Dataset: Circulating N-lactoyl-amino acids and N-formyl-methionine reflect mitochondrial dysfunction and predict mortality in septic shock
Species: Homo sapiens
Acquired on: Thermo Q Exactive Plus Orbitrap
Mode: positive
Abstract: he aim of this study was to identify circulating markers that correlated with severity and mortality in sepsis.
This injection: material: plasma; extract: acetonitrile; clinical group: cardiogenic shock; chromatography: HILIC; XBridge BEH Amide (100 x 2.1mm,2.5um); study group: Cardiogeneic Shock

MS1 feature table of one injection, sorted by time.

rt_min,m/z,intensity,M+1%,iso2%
2.60,900.638,8.2e4,-,-
2.60,305.157,8.0e4,-,-
2.60,214.118,5.8e4,-,-
2.60,83.022,5.5e4,-,-
2.62,137.060,1.2e6,9,-
2.62,154.086,6.2e5,9,-
2.62,480.277,4.6e5,29,-
2.62,217.016,3.5e5,9,-
2.62,122.069,1.9e5,-,-
2.62,603.400,1.9e5,39,-
2.62,90.037,1.5e5,-,-
2.62,510.353,1.5e5,31,-
2.62,965.613,1.1e5,-,-
2.62,535.321,1.1e5,39,-
2.62,540.365,1.1e5,-,-
2.62,188.014,1.1e5,-,-
2.62,679.064,6.9e4,38,-
2.62,481.050,6.9e4,-,-
2.62,326.196,6.9e4,-,-
2.62,705.338,6.8e4,38,-
2.62,101.071,5.9e4,-,-
2.62,567.079,5.8e4,-,-
2.64,387.121,8.5e4,-,-
2.64,198.149,8.0e4,-,-
2.64,108.048,7.7e4,-,-
2.64,152.054,7.1e4,-,-
2.66,199.082,4.7e5,8,-
2.66,171.087,1.2e5,-,-
2.66,180.088,1.2e5,-,-
2.66,132.048,1.2e5,-,-
2.66,301.220,7.8e4,-,-
2.66,208.111,6.6e4,-,-
2.68,312.207,2.2e5,-,-
2.68,85.028,2.1e5,-,-
2.68,211.119,1.9e5,-,-
2.68,139.050,1.4e5,-,-
2.68,554.254,7.0e4,-,-
2.68,196.083,6.3e4,-,-
2.68,201.123,5.9e4,-,-
2.70,167.093,7.5e5,9,-
2.70,310.219,7.2e4,-,-
2.70,221.064,6.5e4,-,-
2.74,116.071,5.4e5,-,-
2.74,267.077,8.3e4,-,-
2.76,358.258,8.6e5,-,-
2.76,142.061,7.3e5,6,3
2.76,300.217,4.1e5,-,-
2.76,85.028,2.1e5,-,-
2.76,452.327,1.9e5,-,-
2.76,245.095,1.7e5,-,-
2.76,158.081,1.3e5,-,-
2.76,81.033,9.2e4,-,-
2.76,621.957,8.6e4,25,-
2.76,248.168,7.5e4,-,-
2.76,507.047,6.5e4,-,-
2.76,538.350,6.0e4,-,-
2.76,527.268,5.5e4,-,-
2.78,204.134,6.5e5,11,-
2.78,271.165,5.5e5,15,-
2.78,168.063,2.0e5,-,-
2.78,235.119,1.5e5,14,-
2.78,524.073,1.3e5,23,31
2.78,171.113,1.2e5,-,-
2.78,84.081,1.1e5,-,-
2.78,339.133,9.8e4,33,-
2.78,199.108,8.3e4,-,-
2.78,966.616,6.2e4,-,-
2.78,987.594,5.9e4,-,-
2.80,212.103,1.7e5,-,-
2.82,129.079,7.0e4,-,-
2.84,167.073,1.3e5,-,-
2.84,288.204,9.4e4,-,-
2.84,137.046,6.4e4,-,-
2.86,538.280,3.7e5,30,-
2.86,647.973,1.6e5,-,-
2.86,198.062,1.1e5,-,-
2.86,560.262,8.9e4,-,-
2.86,288.234,8.5e4,-,-
2.86,291.253,8.1e4,-,-
2.86,516.072,6.7e4,-,-
2.86,229.143,5.6e4,-,-
2.88,105.066,1.4e5,-,-
2.92,151.061,6.8e5,-,-
2.96,512.334,8.6e5,26,-
2.96,308.185,2.1e5,21,-
2.96,100.112,1.6e5,-,-
2.96,619.942,1.4e5,28,-
2.96,222.058,1.4e5,-,-
2.96,921.616,1.1e5,60,-
2.96,181.053,7.0e4,-,-
2.96,243.076,6.3e4,-,-
2.96,309.121,6.1e4,-,-
2.96,150.128,5.8e4,-,-
2.98,583.254,1.2e6,34,7
2.98,105.033,1.2e6,8,-
2.98,180.065,1.2e6,9,-
2.98,112.051,6.7e5,5,-
2.98,239.085,5.6e5,11,5
2.98,467.347,5.1e5,27,-
2.98,190.050,4.7e5,10,-
